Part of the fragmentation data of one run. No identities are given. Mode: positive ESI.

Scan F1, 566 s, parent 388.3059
85.1149 (96), 144.1144 (27), 145.1430 (144), 163.0074 (289), 169.1405 (31), 170.1279 (21), 179.1424 (23), 181.1496 (23), 191.1649 (35), 209.2587 (84), 225.1975 (28), 227.0669 (44), 228.2826 (22), 241.1963 (22), 258.2125 (23), 267.0695 (23), 268.9519 (39), 283.2365 (42), 296.2130 (47), 302.9349 (23), 307.3199 (57), 311.1924 (166), 325.1593 (484), 327.0717 (23), 327.9212 (36), 329.2724 (294), 331.0753 (95), 332.1706 (227), 341.9095 (38), 343.1368 (999), 343.9731 (38), 346.3381 (32), 353.2537 (22), 360.2333 (22), 370.1371 (152), 371.2807 (297)

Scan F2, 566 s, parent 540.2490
99.0463 (26), 100.1124 (41), 103.0389 (45), 113.0487 (28), 149.0452 (54), 151.0415 (61), 179.0464 (33), 184.0746 (38), 195.0412 (84), 202.8528 (41), 218.1835 (30), 222.9227 (27), 230.1346 (33), 283.0500 (72), 283.1119 (47), 301.0611 (114), 302.0626 (42), 313.1209 (128), 365.8195 (29), 366.9994 (32), 369.1831 (340), 419.0349 (92), 439.1286 (587), 486.1907 (26), 492.1341 (32), 495.1909 (999)

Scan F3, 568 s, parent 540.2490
355.3572 (27), 441.3138 (22), 459.3730 (28), 477.2949 (56), 495.2959 (999), 507.2138 (107), 522.3152 (171), 523.2075 (422)

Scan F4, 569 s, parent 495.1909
113.1163 (21), 195.0388 (67), 211.1112 (58), 235.2625 (21), 255.1776 (267), 257.2932 (28), 281.1585 (30), 307.3114 (23), 327.2404 (22), 363.2758 (29), 369.2444 (126), 391.1995 (41), 401.2798 (21), 432.3437 (47), 435.1458 (23), 435.9509 (30), 437.4050 (97), 439.1744 (999), 440.0764 (55), 449.3831 (74), 450.2403 (195), 451.4903 (30), 459.0993 (21), 467.4634 (22), 477.1828 (305), 478.0899 (132), 486.8088 (22)

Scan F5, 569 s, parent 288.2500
106.0864 (999), 177.0672 (34), 178.0709 (103), 227.2007 (337), 270.2430 (37), 288.2534 (486)

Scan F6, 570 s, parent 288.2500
88.0686 (140), 106.0498 (999), 178.1234 (33), 226.2852 (25), 227.2056 (329), 228.0851 (39), 243.2335 (28), 270.1861 (147), 271.1725 (138)

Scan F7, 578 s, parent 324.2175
236.1629 (22), 261.1906 (49), 264.1977 (48), 278.1697 (39), 279.1334 (999), 280.0623 (21), 281.9664 (31), 306.1862 (381), 307.2926 (106)

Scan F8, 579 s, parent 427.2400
111.0113 (55), 129.0116 (164), 141.1136 (22), 269.1841 (999), 287.1532 (257), 382.2945 (34), 409.2422 (54)

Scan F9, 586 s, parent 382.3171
87.0012 (25), 103.0189 (999), 175.0232 (505), 201.1908 (23), 309.1399 (22), 319.2433 (51), 322.2159 (48), 323.2315 (29), 324.2397 (37), 325.2481 (20), 337.2043 (288), 340.0855 (29), 346.2903 (68), 364.2576 (234), 365.2644 (232), 373.9074 (24)

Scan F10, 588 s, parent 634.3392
141.0718 (30), 465.2956 (47), 494.3110 (43), 506.2756 (208), 507.2593 (25), 520.2669 (452), 521.4283 (31), 532.2850 (87), 536.5411 (44), 551.4012 (230), 552.3363 (29), 563.4487 (36), 565.3662 (999), 566.5093 (75), 571.4421 (24), 576.4146 (30), 599.3883 (31), 603.3973 (46), 616.5164 (67), 617.4001 (219), 618.4387 (32)

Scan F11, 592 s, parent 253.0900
87.1245 (27), 121.1307 (34), 123.1473 (48), 125.1003 (49), 135.1382 (29), 137.1775 (49), 139.1334 (24), 151.0691 (29), 153.1213 (30), 165.1518 (46), 169.0362 (34), 171.1511 (45), 174.9560 (33), 177.1672 (37), 183.1616 (58), 193.1096 (93), 195.0902 (242), 197.1062 (91), 207.1595 (92), 209.1617 (30), 210.9428 (374), 217.1288 (187), 221.1870 (27), 235.1342 (999), 236.0149 (41)

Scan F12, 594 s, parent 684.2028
149.0449 (271), 167.0555 (45), 185.0539 (21), 221.0842 (363), 223.0636 (64), 225.0428 (258), 227.0232 (28), 228.7873 (22), 239.0949 (173), 266.9970 (36), 281.0512 (155), 284.0083 (20), 285.0100 (205), 295.1043 (41), 299.0621 (194), 299.6744 (21), 312.8018 (21), 341.0183 (598), 352.1516 (22), 355.0699 (564), 359.0287 (999), 400.9845 (112), 418.9937 (77), 429.0896 (275), 475.0058 (44), 515.3480 (22)

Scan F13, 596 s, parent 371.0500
116.9683 (145), 159.0152 (27), 191.1795 (22), 195.0362 (999), 209.1900 (21), 268.9501 (85), 310.9977 (97), 311.2224 (93), 329.0078 (115), 353.0445 (40)

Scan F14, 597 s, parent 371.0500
111.0350 (51), 121.1226 (29), 124.9930 (24), 129.0475 (335), 147.0283 (314), 164.1427 (26), 191.2366 (95), 195.0257 (249), 203.1739 (27), 209.2329 (107), 227.1899 (64), 241.1702 (351), 259.1288 (999), 268.2500 (43), 269.1003 (53), 295.0145 (74), 307.2998 (27), 311.2067 (611), 312.2472 (187), 313.1603 (66), 314.2661 (42), 315.2174 (268), 325.2606 (115), 326.3514 (92), 327.2515 (27), 329.0157 (995), 329.9196 (21), 352.2491 (96), 353.3083 (474), 354.1827 (55), 355.1180 (456)

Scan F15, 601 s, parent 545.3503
139.0290 (67), 170.1827 (59), 225.2166 (57), 235.1852 (103), 268.0937 (52), 271.1778 (122), 278.2144 (57), 309.2655 (64), 369.2747 (59), 386.3833 (89), 440.3751 (72), 447.4245 (64), 460.0288 (69), 463.4872 (100), 464.4400 (179), 465.2738 (62), 468.9036 (66), 470.2839 (51), 471.5197 (61), 475.4370 (67), 476.2175 (78), 482.3597 (248), 485.1453 (175), 485.8477 (55), 487.2639 (222), 489.3372 (58), 499.4217 (86), 500.3417 (149), 501.2705 (155), 502.2302 (98), 510.3590 (96), 513.2269 (77), 518.4502 (75), 527.3746 (999), 528.2055 (126), 537.5121 (73)

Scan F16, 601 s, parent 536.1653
147.0661 (36), 149.0451 (555), 167.0556 (119), 221.0845 (116), 223.0638 (102), 225.0432 (41), 239.0951 (61), 281.0516 (792), 299.0623 (999), 326.9653 (59), 341.0183 (106), 344.9770 (226), 355.0705 (28), 359.0291 (161), 415.0373 (453), 503.1075 (26)

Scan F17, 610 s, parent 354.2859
103.0341 (999), 175.0495 (760), 309.1942 (44), 336.2636 (122), 337.2155 (400)

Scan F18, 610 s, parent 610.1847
149.0449 (144), 167.0555 (41), 221.0843 (252), 225.0432 (20), 239.0950 (131), 266.9989 (43), 281.0513 (139), 285.0099 (270), 299.0620 (189), 344.9765 (43), 355.0700 (999), 400.9845 (100), 415.0366 (94), 418.9952 (59), 425.3268 (46)

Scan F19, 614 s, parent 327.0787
161.1747 (21), 163.1988 (21), 171.1057 (23), 175.0190 (109), 197.0940 (28), 199.0988 (26), 213.2246 (34), 227.1729 (26), 250.9268 (999), 251.7452 (37), 255.1503 (22), 267.1827 (91), 268.2081 (32), 281.3108 (34), 282.2894 (29), 285.1579 (45), 286.1278 (27), 291.2545 (106), 299.2340 (32), 308.2600 (49), 309.1663 (387), 310.2313 (26)

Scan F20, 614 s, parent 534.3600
375.1735 (80), 376.1759 (504), 377.1789 (586), 431.2367 (38), 432.2389 (458), 433.2412 (999), 461.2220 (22), 474.8719 (91), 488.3010 (116), 489.3044 (714), 492.8878 (24), 534.3624 (302)

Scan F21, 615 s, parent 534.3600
432.2723 (78), 433.2492 (178), 488.2915 (165), 489.3150 (999)

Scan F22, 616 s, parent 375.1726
263.0473 (489), 319.1103 (999), 375.1731 (506)

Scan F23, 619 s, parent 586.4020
133.0344 (51), 265.1696 (54), 316.8749 (87), 369.3889 (73), 372.2157 (77), 373.2273 (45), 405.3303 (70), 415.3504 (55), 423.3335 (55), 431.3424 (219), 469.3553 (65), 470.5187 (51), 471.2209 (52), 480.3063 (68), 482.2878 (67), 487.3964 (999), 489.8414 (60), 493.4345 (46), 505.4578 (257), 510.3722 (59), 512.4882 (77), 523.4421 (678), 525.1705 (49), 526.3571 (101), 527.3876 (53), 528.4335 (69), 530.0414 (85), 539.6202 (49), 540.9686 (212), 543.4010 (155), 545.3214 (160), 551.5676 (90), 568.3477 (625), 569.4426 (498), 570.1263 (57), 579.2010 (60)

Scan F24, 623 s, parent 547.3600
263.2032 (43), 281.2871 (37), 288.2643 (57), 341.4212 (73), 361.3442 (38), 362.2871 (610), 371.2538 (128), 399.3395 (37), 405.4561 (54), 411.1985 (42), 414.4379 (56), 421.8817 (40), 431.2982 (50), 441.7190 (72), 442.4897 (112), 460.3729 (39), 462.2111 (56), 464.7916 (38), 469.4374 (66), 481.2179 (47), 484.4223 (199), 487.2557 (361), 488.4002 (246), 489.4638 (150), 491.4236 (43), 494.3818 (63), 501.7656 (129), 502.4195 (999), 503.3870 (108), 504.1461 (52), 510.9177 (60), 511.6054 (43), 515.3271 (307), 528.7230 (48), 529.4455 (772), 530.4972 (81)

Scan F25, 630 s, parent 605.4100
265.3033 (48), 546.4041 (168), 547.3463 (999), 588.3694 (21)

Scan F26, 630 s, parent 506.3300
100.1126 (32), 152.0627 (23), 155.0111 (38), 261.1370 (22), 320.1127 (78), 321.1152 (56), 353.1872 (162), 375.1752 (100), 376.1759 (580), 377.1789 (999), 405.1588 (73), 410.8267 (25), 432.2372 (165), 433.2413 (583), 444.0089 (25), 461.2218 (611), 480.3240 (26), 489.3059 (160)

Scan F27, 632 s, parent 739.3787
253.0559 (188), 346.0021 (58), 398.4321 (80), 405.1866 (96), 423.1842 (149), 435.3724 (88), 452.4875 (120), 466.4287 (67), 473.0618 (70), 502.1062 (89), 531.2790 (86), 537.2933 (105), 545.2968 (328), 546.1470 (64), 548.9600 (100), 554.4620 (110), 565.3802 (107), 598.2345 (77), 618.0566 (225), 619.3253 (67), 628.7366 (106), 632.9749 (83), 641.5051 (327), 652.4814 (176), 659.6575 (76), 677.7002 (142), 679.1609 (79), 683.4042 (234), 694.4784 (215), 695.5781 (297), 697.7823 (66), 703.1271 (205), 708.4612 (94), 709.1868 (97), 721.4324 (999), 722.5082 (396)

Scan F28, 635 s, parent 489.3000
263.0513 (23), 319.1088 (89), 320.1127 (185), 321.1154 (179), 375.1730 (112), 376.1754 (698), 377.1786 (999), 432.2384 (38), 433.2433 (113)

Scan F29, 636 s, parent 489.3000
376.1522 (60), 377.1729 (101), 431.3369 (27), 432.2777 (303), 433.2282 (999), 433.8326 (50)

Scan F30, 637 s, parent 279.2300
81.0871 (144), 95.0536 (194), 109.0911 (124), 111.0944 (41), 121.0708 (28), 123.0292 (204), 125.0429 (36), 137.0468 (230), 147.0865 (43), 148.9883 (178), 151.0725 (232), 161.1005 (50), 163.0988 (53), 165.0765 (222), 167.0762 (79), 169.1166 (36), 173.0817 (72), 175.2256 (28), 177.0794 (123), 179.0681 (152), 181.0599 (137), 183.1550 (38), 187.1124 (43), 191.0810 (96), 195.1011 (237), 197.1693 (59), 201.1348 (36), 205.0295 (624), 209.0928 (315), 219.1544 (79), 223.1164 (260), 233.2090 (34), 237.1460 (75), 243.1510 (573), 261.1771 (999), 262.2364 (43)

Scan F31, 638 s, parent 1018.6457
233.2004 (114), 315.8585 (227), 471.4388 (233), 507.5066 (233), 531.3710 (999), 532.2922 (608), 537.4354 (128), 545.4336 (173), 609.1836 (155), 614.4518 (153), 659.2821 (231), 683.1848 (190), 705.4552 (258), 734.8856 (158), 804.3715 (187), 810.7242 (363), 878.7452 (96), 881.3936 (231), 932.6708 (251), 933.7397 (135), 935.0353 (284), 936.5282 (80), 944.0189 (544), 973.6426 (182), 975.7186 (165), 988.2336 (179), 1000.3389 (639), 1001.0691 (859)

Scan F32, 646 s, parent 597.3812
153.0692 (115), 168.9909 (125), 237.1148 (125), 261.2610 (120), 285.2536 (134), 295.2150 (131), 306.3669 (114), 309.1118 (146), 365.7462 (186), 393.4525 (222), 412.4365 (138), 420.4672 (483), 421.4652 (144), 428.2610 (151), 431.4349 (153), 440.2120 (123), 454.3513 (164), 476.3663 (144), 488.1893 (119), 505.1547 (149), 509.2998 (123), 516.3969 (258), 517.2108 (199), 534.2900 (346), 536.6346 (205), 541.2285 (134), 543.5354 (164), 550.2932 (122), 551.2545 (217), 552.4543 (639), 553.2828 (216), 554.5014 (171), 559.6135 (143), 578.7385 (288), 579.3600 (999), 580.3798 (400)

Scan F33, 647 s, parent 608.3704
183.9615 (77), 250.2509 (112), 266.3057 (175), 267.1881 (111), 271.2290 (68), 323.0022 (79), 360.3044 (98), 407.4284 (64), 413.2986 (92), 416.0515 (73), 423.3817 (217), 453.3830 (103), 465.3233 (119), 478.3504 (105), 483.0883 (71), 487.2075 (186), 491.4697 (169), 493.0308 (75), 494.4138 (95), 503.0525 (98), 507.2044 (271), 510.5620 (263), 521.1011 (84), 534.2538 (108), 545.3772 (215), 548.3313 (318), 549.2691 (114), 550.6984 (174), 551.3877 (132), 552.3225 (132), 553.4781 (97), 561.3296 (75), 563.5314 (207), 590.3153 (678), 591.4651 (999), 599.4672 (78)

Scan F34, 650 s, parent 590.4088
227.1441 (164), 251.1721 (141), 266.2872 (152), 279.2156 (96), 326.1890 (97), 400.3531 (123), 403.1896 (280), 419.4101 (96), 447.3811 (109), 449.2953 (112), 460.2481 (104), 469.0405 (304), 471.4219 (133), 483.1182 (103), 485.3866 (118), 487.4864 (138), 490.1871 (192), 492.3111 (237), 502.3236 (116), 503.3481 (297), 509.4276 (342), 516.4684 (171), 527.6740 (114), 529.3752 (294), 530.4244 (548), 533.1622 (508), 542.2595 (142), 545.1509 (937), 546.2825 (323), 547.4193 (147), 549.3179 (444), 562.4049 (183), 567.9742 (110), 572.3837 (999), 573.4030 (876), 581.9742 (406)

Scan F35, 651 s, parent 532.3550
319.1099 (41), 375.1725 (999), 431.2352 (790), 487.2976 (280), 532.3560 (46)

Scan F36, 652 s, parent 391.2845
113.0869 (354), 148.9901 (999), 166.9910 (200), 261.0396 (265), 279.1085 (980), 331.1313 (22), 335.1779 (58), 373.2361 (77), 374.0161 (25)

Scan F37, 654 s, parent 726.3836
173.1383 (121), 259.2631 (125), 261.1998 (196), 341.3129 (148), 362.3403 (221), 364.2971 (264), 368.2822 (162), 465.4367 (158), 473.1971 (169), 503.2214 (169), 515.3775 (146), 549.3145 (121), 560.5442 (172), 581.5505 (136), 596.5409 (174), 605.3363 (335), 624.8055 (156), 627.3015 (345), 628.5701 (417), 634.2166 (260), 639.3124 (170), 640.1627 (192), 650.6654 (124), 663.6392 (333), 666.2870 (296), 667.2812 (199), 668.3309 (219), 680.5549 (125), 681.3339 (206), 682.4926 (278), 684.3826 (133), 688.3298 (185), 691.6339 (190), 708.4204 (999), 709.6138 (340), 724.4991 (722)

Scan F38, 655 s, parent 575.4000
149.0518 (108), 213.1053 (59), 253.0488 (82), 255.1153 (106), 277.0328 (71), 313.1656 (89), 357.2463 (113), 376.1891 (69), 390.2839 (76), 399.2529 (63), 418.4144 (75), 431.2322 (62), 432.2440 (181), 447.5096 (65), 466.8710 (91), 477.4234 (87), 486.2527 (119), 487.4933 (215), 488.2977 (999), 489.0392 (58), 490.4314 (59), 493.3781 (69), 501.3402 (83), 502.2807 (77), 512.4340 (248), 516.0837 (57), 518.6929 (61), 520.0723 (96), 530.1880 (103), 533.4205 (214), 535.2279 (64), 539.2868 (72), 540.0795 (92), 543.2051 (65), 557.3315 (854), 558.4133 (329)

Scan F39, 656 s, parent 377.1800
263.0469 (76), 264.0502 (241), 265.0526 (255), 319.1088 (33), 320.1133 (381), 321.1156 (999), 377.1790 (808)

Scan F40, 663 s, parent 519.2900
95.1031 (39), 112.0360 (37), 118.8707 (44), 120.0248 (34), 137.0964 (52), 157.2036 (37), 165.0925 (69), 177.0912 (137), 272.8996 (38), 273.9955 (46), 297.1255 (538), 299.1409 (500), 305.0939 (65), 310.2568 (41), 323.0973 (46), 339.7287 (45), 361.1566 (72), 379.1668 (118), 407.1595 (76), 417.2194 (89), 432.2384 (83), 435.2306 (362), 445.2117 (132), 446.2194 (113), 463.2243 (545), 470.9965 (49), 476.0561 (43), 488.3002 (66), 491.2931 (135), 502.2847 (82), 519.2853 (999)

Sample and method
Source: Mus musculus
Mass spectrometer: LTQ Orbitrap Velos
Run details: method: lipidomics LC-MS/MS positive mode, LTQ Orbitrap Velos; time: 4 days; material: lung
Title: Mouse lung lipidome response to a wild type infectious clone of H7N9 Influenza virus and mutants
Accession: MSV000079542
